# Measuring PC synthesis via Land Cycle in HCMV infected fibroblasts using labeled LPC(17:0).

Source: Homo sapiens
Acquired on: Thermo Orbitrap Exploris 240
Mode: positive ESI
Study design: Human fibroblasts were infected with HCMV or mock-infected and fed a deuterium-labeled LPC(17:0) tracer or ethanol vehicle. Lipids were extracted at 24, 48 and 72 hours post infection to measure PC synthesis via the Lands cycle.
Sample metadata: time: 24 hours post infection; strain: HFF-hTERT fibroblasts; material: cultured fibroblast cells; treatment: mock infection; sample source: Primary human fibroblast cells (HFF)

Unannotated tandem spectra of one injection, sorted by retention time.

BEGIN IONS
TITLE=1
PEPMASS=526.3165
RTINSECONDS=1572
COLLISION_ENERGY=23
66.8941 423
190.2161 485
202.0891 999
241.7991 445
300.7602 411
405.8026 503
END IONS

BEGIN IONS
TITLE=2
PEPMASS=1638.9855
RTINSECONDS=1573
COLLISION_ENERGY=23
152.1733 885
181.8267 999
250.0208 916
251.5561 849
317.7467 765
321.4962 834
END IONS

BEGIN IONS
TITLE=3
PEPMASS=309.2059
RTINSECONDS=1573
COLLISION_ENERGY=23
81.1154 871
112.9464 886
192.9090 999
247.0531 898
262.8970 871
END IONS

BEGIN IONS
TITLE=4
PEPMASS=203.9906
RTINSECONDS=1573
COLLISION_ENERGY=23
64.9981 116
75.9205 130
139.1109 120
203.9903 999
END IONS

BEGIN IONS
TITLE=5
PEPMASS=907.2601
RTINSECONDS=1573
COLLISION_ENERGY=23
125.8349 732
155.0515 727
232.0501 721
293.3172 687
326.9144 878
439.1941 999
851.2589 944
891.3126 838
END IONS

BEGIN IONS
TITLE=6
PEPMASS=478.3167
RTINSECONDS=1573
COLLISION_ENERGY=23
93.9880 828
224.8926 999
352.1203 923
391.3348 719
END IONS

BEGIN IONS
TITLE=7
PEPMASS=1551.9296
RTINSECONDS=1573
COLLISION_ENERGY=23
202.0889 999
203.3159 439
265.2487 507
288.3857 494
391.4331 548
513.4874 529
548.5336 539
756.0318 550
END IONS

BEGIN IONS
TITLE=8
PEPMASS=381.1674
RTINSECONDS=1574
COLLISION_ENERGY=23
61.9259 59
160.8190 61
202.0657 117
217.2185 68
232.1799 63
381.1667 999
END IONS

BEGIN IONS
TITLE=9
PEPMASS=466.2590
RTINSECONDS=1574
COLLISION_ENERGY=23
63.0206 746
78.5797 809
88.1472 814
93.8159 776
133.1990 761
143.5131 845
156.1464 853
168.4576 848
193.3690 908
219.4392 834
243.4438 999
END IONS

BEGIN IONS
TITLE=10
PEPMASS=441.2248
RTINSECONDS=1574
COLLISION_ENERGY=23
75.0634 41
158.1196 44
202.0869 45
247.0938 42
250.0395 44
272.7967 40
441.2244 999
END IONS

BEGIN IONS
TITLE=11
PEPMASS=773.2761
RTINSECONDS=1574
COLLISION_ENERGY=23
94.8587 596
125.0807 491
134.1495 666
151.1633 473
193.1306 586
202.0658 789
202.0889 999
431.7534 611
504.8069 546
572.2982 611
701.9431 544
END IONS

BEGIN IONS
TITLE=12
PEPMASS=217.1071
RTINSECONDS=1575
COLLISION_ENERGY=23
95.9565 171
155.0706 212
193.1478 158
194.0551 172
202.0892 348
217.1067 999
END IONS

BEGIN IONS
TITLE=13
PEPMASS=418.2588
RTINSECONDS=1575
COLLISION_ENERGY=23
50.6585 752
53.9225 882
54.2800 777
63.5652 999
67.2019 768
68.1132 858
70.5144 799
74.2434 746
78.2840 916
79.4326 824
79.8272 761
123.0771 812
147.3112 919
295.7450 788
END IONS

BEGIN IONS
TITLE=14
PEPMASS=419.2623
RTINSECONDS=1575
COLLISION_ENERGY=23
66.0863 722
272.9556 999
368.1697 758
397.7270 787
END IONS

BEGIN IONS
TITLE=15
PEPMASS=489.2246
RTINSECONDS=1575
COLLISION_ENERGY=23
86.9026 61
88.1130 63
167.8975 70
179.8626 56
224.2461 61
231.9246 66
236.2314 63
289.2651 76
305.1310 68
319.1661 62
489.2253 999
END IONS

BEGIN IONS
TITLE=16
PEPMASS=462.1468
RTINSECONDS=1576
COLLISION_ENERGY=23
113.9613 493
202.0658 999
266.0988 519
361.9111 459
379.1887 463
393.4027 459
END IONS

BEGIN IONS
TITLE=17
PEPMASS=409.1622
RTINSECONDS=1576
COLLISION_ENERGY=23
53.0413 179
88.9782 232
89.9460 154
202.0890 346
292.3331 167
312.0870 183
330.1635 176
371.2392 200
409.1629 999
END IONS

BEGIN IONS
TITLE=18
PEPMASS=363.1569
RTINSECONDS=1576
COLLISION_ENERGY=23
53.5579 201
65.1797 194
66.4174 187
67.7935 236
75.2671 186
80.0602 193
88.6732 173
114.3839 172
116.4010 179
226.5333 228
232.6860 181
233.0543 438
363.1573 999
END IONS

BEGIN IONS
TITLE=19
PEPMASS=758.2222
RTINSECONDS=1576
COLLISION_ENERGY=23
149.0452 93
167.0554 101
202.0889 83
221.0846 151
225.0435 112
239.0952 203
281.0512 275
299.0617 999
341.0188 103
355.0701 456
359.0286 360
415.0369 427
429.0880 550
503.1068 543
END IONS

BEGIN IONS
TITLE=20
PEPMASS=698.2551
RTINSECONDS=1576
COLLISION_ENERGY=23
158.8882 379
221.0844 655
239.0959 721
295.1027 999
369.1229 809
413.4276 507
449.2144 444
478.7795 544
579.5735 446
END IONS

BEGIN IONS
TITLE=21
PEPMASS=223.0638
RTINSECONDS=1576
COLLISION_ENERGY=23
71.0569 154
121.9388 140
122.1048 140
194.8330 143
223.0636 999
END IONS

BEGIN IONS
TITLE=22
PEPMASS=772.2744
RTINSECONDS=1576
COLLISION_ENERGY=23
92.4822 853
148.2060 895
168.7534 916
197.5461 999
219.3402 802
312.8116 896
374.4461 908
410.8434 868
END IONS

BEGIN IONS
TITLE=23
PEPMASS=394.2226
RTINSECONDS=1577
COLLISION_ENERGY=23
77.8925 733
95.0687 804
123.0623 999
212.7728 725
293.2055 789
END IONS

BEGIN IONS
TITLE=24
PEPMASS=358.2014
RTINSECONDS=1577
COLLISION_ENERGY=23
87.9305 456
136.1183 530
202.0891 999
279.7503 610
303.7736 494
355.0451 516
END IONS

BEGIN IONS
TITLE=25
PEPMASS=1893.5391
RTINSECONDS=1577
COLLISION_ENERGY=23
177.9816 732
323.5554 999
452.0864 731
586.7151 886
1440.3568 762
1772.5424 863
END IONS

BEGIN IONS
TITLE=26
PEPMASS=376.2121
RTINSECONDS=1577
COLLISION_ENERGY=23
55.9210 798
87.0001 969
260.3206 804
339.1642 999
END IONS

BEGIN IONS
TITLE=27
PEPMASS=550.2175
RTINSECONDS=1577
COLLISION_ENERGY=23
100.6616 863
105.2283 836
118.7024 854
184.5454 782
285.4532 889
294.5064 902
314.4125 999
391.3441 832
489.3326 875
END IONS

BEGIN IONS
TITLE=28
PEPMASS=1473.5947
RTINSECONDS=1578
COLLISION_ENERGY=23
219.1158 581
306.3811 692
389.3984 594
504.8739 612
786.3348 711
1246.3418 999
END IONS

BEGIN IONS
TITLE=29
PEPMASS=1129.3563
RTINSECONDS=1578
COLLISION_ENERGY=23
155.0991 723
456.3086 836
491.8632 946
518.9755 773
539.0517 760
1018.6613 999
END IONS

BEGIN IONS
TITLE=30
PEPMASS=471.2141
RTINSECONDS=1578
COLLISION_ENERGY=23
63.0386 187
88.1203 208
283.7476 214
471.2130 999
END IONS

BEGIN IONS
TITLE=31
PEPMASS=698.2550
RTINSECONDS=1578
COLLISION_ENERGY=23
103.3750 871
108.9936 999
109.1851 954
122.9296 863
129.4483 910
192.4471 874
207.1855 852
END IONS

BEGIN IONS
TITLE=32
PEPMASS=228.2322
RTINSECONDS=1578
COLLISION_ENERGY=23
132.1578 135
163.1842 137
202.0891 275
217.1971 120
228.2323 999
END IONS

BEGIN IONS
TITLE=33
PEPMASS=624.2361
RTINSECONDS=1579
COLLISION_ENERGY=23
123.9909 999
167.2006 843
200.0336 887
363.7433 947
369.1236 929
END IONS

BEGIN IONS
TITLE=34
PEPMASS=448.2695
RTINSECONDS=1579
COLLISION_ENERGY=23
102.9454 836
366.8492 999
374.6543 829
END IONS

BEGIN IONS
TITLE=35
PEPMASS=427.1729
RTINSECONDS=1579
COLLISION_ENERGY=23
55.9782 115
69.9677 112
88.0639 108
282.9790 134
373.8672 114
421.9689 109
427.1724 999
END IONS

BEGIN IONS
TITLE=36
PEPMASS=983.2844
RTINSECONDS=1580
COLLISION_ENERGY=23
110.8644 531
125.1479 512
202.0888 999
255.1824 545
552.2630 659
END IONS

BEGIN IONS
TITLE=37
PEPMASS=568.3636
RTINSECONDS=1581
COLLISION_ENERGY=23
90.8764 999
91.0364 881
122.1234 855
123.0761 896
228.0057 726
268.3118 872
274.8244 877
469.9010 912
494.0316 816
END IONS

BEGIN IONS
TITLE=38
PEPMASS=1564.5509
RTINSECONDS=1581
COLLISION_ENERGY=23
177.4358 838
201.7063 999
234.1049 887
265.5361 772
498.7946 852
525.0167 809
533.6431 838
559.3697 815
910.0213 884
1045.1799 906
END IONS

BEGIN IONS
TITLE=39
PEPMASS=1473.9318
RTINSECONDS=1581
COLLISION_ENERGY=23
220.9403 779
388.7209 885
675.7067 823
1204.0449 999
END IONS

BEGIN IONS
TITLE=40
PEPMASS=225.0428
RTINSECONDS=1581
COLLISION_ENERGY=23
224.9784 361
225.0427 689
225.0570 162
225.1962 999
END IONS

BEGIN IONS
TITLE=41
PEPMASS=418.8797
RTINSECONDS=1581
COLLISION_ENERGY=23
63.0459 885
72.9407 897
146.1651 939
165.0679 828
202.1206 842
269.1499 882
385.0345 969
392.9919 999
END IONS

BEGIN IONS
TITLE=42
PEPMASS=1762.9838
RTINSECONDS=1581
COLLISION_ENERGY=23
180.1157 799
220.3821 919
312.1067 739
445.6367 999
512.6536 843
1186.1918 803
END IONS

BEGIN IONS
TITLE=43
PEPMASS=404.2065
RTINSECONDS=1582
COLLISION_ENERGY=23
66.9566 514
102.9575 474
202.0658 999
320.8540 581
END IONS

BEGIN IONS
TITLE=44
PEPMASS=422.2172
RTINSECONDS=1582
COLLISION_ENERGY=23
68.0273 999
104.9207 910
140.8398 972
245.1254 974
301.8344 980
END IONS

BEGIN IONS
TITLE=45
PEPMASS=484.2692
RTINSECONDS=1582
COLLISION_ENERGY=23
202.0891 498
370.7833 247
421.1213 250
429.0648 253
484.2755 999
END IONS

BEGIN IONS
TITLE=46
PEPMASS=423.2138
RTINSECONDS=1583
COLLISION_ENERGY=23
78.9734 45
90.0449 47
104.0721 50
197.8058 50
301.1111 48
331.9289 51
423.2140 999
END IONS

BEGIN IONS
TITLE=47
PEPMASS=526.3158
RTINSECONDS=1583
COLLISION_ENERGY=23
207.1966 990
313.9785 911
360.5765 999
421.9297 973
END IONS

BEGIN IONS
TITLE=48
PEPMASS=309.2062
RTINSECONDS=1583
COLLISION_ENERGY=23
109.9329 793
114.1282 922
124.9269 930
134.8822 947
151.9563 780
173.9258 926
183.9197 904
309.2047 999
END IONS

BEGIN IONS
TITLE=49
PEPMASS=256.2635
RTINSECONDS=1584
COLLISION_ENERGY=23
256.1846 10
256.2633 999
END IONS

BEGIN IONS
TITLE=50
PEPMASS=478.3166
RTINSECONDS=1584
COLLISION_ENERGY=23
68.4705 769
69.6808 835
81.3739 829
83.5303 863
84.0850 858
114.5827 913
115.6410 839
117.6172 913
174.4856 857
210.4203 779
257.4490 937
286.9813 999
316.4619 854
413.3463 928
END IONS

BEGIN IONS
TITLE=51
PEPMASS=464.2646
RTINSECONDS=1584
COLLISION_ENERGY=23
103.1762 993
103.5129 986
104.0381 840
104.9584 926
129.0080 999
135.6936 923
334.4948 873
END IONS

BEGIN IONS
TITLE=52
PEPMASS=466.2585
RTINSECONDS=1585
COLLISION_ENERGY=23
52.8542 779
53.1909 826
63.2838 795
70.5141 755
93.5377 802
161.0382 913
165.5258 956
169.2240 999
185.0959 891
207.7128 893
END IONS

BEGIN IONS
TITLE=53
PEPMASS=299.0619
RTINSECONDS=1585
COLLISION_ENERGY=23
69.9211 328
87.9146 334
93.8660 332
148.0340 386
225.1272 617
299.0619 999
END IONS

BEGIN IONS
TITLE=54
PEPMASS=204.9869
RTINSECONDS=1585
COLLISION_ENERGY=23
76.0664 113
88.9782 158
158.1335 129
202.0657 237
204.9869 999
END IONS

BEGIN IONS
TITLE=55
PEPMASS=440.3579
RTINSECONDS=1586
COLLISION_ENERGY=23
55.9921 399
77.8967 527
202.0658 999
202.0891 981
259.8166 490
423.3258 433
END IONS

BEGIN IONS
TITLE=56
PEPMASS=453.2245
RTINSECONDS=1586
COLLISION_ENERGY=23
75.9029 112
105.1228 101
133.9321 100
144.8606 113
149.8234 104
202.0658 194
321.3023 110
377.1963 99
453.2242 999
END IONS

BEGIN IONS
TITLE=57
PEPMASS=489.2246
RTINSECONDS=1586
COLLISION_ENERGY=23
100.0716 27
111.9626 23
151.1854 24
192.9239 24
256.1215 27
265.8304 24
267.0650 33
303.8738 27
304.8849 23
346.6964 32
489.2248 999
END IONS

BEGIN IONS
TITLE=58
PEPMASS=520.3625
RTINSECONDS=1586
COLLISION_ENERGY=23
99.9551 999
152.1778 925
305.9903 844
377.6591 897
453.2251 815
END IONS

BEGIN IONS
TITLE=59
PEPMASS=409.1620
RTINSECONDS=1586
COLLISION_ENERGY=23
100.9549 76
141.1420 85
171.0790 84
201.9997 78
234.2429 80
389.7965 81
409.1617 999
END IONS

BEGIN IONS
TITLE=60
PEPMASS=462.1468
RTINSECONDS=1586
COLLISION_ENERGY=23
50.8944 783
80.9000 999
88.9536 859
92.9846 879
156.8765 851
200.2528 925
267.0734 918
402.9938 865
END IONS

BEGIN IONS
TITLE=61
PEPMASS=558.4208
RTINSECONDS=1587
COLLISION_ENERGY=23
86.0533 607
89.0596 764
96.9068 753
101.9310 610
133.0859 999
420.0044 784
END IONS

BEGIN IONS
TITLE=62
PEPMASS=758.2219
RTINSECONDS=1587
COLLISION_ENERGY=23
149.0445 126
167.0555 104
184.0737 155
221.0840 127
225.0427 107
239.0950 232
281.0508 409
299.0617 999
341.0175 96
355.0699 410
359.0281 439
415.0363 460
429.0889 617
503.1071 561
END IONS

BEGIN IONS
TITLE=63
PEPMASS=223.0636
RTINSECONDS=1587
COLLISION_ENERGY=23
52.9895 96
190.0355 95
223.0637 999
END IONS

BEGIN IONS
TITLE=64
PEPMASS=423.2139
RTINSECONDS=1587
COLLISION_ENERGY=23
57.5458 937
91.0048 824
222.6579 999
313.0647 849
END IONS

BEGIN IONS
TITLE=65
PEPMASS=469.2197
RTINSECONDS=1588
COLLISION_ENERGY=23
115.8778 91
141.8161 78
174.1762 75
191.0979 74
399.0411 80
464.3746 76
469.2189 999
END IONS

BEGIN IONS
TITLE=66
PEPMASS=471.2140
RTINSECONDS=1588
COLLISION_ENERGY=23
53.9982 56
71.0037 59
71.9121 63
80.0647 55
88.9400 60
131.0215 62
139.8377 60
222.2410 58
251.8205 64
306.1515 64
471.2135 999
END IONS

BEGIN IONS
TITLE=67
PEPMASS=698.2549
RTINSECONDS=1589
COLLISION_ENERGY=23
89.0600 570
97.8776 476
157.9086 571
202.0890 999
202.9739 497
225.0423 620
239.0943 800
295.1037 661
299.0626 758
369.1229 870
476.9628 621
END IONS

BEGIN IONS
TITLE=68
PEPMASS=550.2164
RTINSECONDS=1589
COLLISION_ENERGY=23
62.9249 853
90.0588 823
331.8564 999
402.1210 866
405.7578 843
513.9383 899
529.3335 992
END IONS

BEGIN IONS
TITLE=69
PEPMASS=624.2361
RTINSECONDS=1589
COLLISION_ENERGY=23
100.9016 585
214.1646 592
286.8044 536
307.7534 556
369.1209 999
529.0192 622
END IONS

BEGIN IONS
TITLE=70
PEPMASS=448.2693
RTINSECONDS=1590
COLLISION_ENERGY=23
105.0020 566
146.1493 559
202.0657 999
265.7391 558
269.0090 630
312.2657 584
317.7153 528
345.8449 610
END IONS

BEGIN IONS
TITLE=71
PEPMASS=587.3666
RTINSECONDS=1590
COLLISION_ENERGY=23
64.3853 999
70.0320 999
100.5943 813
156.3006 843
164.3950 767
164.6562 823
213.5145 774
403.6992 775
407.1155 834
END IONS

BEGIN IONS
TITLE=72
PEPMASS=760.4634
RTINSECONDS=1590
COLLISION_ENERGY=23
184.0733 999
281.0512 391
299.0616 708
300.0623 390
301.0584 448
355.0710 256
357.0688 311
416.0383 183
417.0362 355
429.0891 370
430.0886 256
431.0870 418
503.1064 199
505.1048 409
END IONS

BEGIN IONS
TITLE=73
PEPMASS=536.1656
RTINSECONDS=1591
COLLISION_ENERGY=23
97.0350 261
112.0203 268
118.1369 283
133.9352 279
149.1429 273
160.0735 285
207.8603 382
219.7745 390
281.0515 308
299.0619 999
363.2042 293
415.0337 531
503.1067 430
534.2783 310
END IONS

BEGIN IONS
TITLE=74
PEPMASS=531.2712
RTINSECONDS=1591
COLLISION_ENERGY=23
79.3387 62
80.8163 64
98.6535 77
101.3160 86
104.7022 72
140.3816 71
226.1466 72
243.4416 73
531.2720 999
END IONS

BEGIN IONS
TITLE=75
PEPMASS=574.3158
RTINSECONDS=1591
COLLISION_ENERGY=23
61.0244 554
127.1262 505
175.1893 571
202.0892 999
331.3745 599
514.2513 468
END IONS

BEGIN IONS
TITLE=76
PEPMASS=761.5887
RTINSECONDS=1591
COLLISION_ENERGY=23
184.0734 999
202.0890 241
221.0852 198
281.0512 234
299.0622 508
300.0627 231
301.0608 180
355.0707 205
417.0352 223
429.0891 207
431.0871 309
432.0898 344
506.1051 282
761.5922 185
END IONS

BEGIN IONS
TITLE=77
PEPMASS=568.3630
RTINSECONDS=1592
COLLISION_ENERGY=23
102.9492 830
133.9098 841
139.8458 954
164.0586 891
307.0449 999
308.8053 927
438.2000 819
END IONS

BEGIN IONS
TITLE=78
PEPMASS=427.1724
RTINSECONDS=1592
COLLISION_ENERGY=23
50.8585 68
56.6921 78
74.0969 71
75.3088 90
78.7057 77
81.4321 75
81.8655 72
142.6541 73
228.5798 87
240.5669 72
341.0793 83
427.1727 999
END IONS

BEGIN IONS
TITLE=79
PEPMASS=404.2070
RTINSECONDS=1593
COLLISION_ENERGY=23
54.0502 987
78.9220 807
149.1003 759
153.0009 842
237.1118 999
245.8238 796
289.1005 846
348.1901 721
END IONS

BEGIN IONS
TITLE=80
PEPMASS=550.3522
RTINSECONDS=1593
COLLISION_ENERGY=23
78.9249 330
112.9352 330
182.8474 316
203.0850 999
279.2814 350
476.4107 390
END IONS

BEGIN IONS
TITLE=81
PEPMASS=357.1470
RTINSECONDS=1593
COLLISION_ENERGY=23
248.9671 99
357.1472 999
END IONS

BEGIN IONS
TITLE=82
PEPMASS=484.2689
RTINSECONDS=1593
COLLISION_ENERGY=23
69.9204 80
89.0596 123
89.0705 87
117.0917 92
135.0681 79
177.1120 92
441.4402 81
467.3578 179
484.2746 999
END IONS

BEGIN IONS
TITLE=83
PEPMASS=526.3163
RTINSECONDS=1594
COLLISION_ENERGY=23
133.0859 741
210.8246 271
223.8758 266
327.2013 999
338.1949 266
383.8226 253
495.0895 281
END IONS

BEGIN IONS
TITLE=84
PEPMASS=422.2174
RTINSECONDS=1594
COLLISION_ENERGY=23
53.9623 975
140.9182 974
182.8493 969
383.9087 999
END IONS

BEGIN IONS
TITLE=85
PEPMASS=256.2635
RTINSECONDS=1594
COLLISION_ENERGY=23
256.2633 999
END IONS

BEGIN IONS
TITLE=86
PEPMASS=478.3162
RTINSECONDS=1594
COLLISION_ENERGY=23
119.6855 513
202.0657 999
210.4571 501
225.2327 500
377.0822 599
END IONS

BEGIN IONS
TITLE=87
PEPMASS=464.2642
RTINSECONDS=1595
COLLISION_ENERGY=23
88.9781 755
98.0415 999
218.1519 796
252.0821 905
411.1438 805
415.3856 917
END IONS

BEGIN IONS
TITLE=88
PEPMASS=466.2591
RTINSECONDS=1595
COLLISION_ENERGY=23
56.3327 525
70.8330 520
71.4977 593
89.6461 589
102.5976 531
103.0831 621
132.5080 619
160.5298 590
202.0890 999
END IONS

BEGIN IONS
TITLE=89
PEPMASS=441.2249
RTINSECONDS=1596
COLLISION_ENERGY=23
61.9343 15
259.8573 15
441.2245 999
END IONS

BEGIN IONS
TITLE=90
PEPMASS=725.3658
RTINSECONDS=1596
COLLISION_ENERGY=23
78.9730 53
85.9001 54
202.0889 91
325.9113 53
725.3662 999
END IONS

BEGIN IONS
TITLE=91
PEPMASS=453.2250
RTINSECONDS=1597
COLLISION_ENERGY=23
59.0885 56
67.0600 50
89.0598 70
93.1279 47
155.0529 49
177.1832 45
264.8288 46
313.2850 45
327.3712 50
385.1787 74
453.2244 999
END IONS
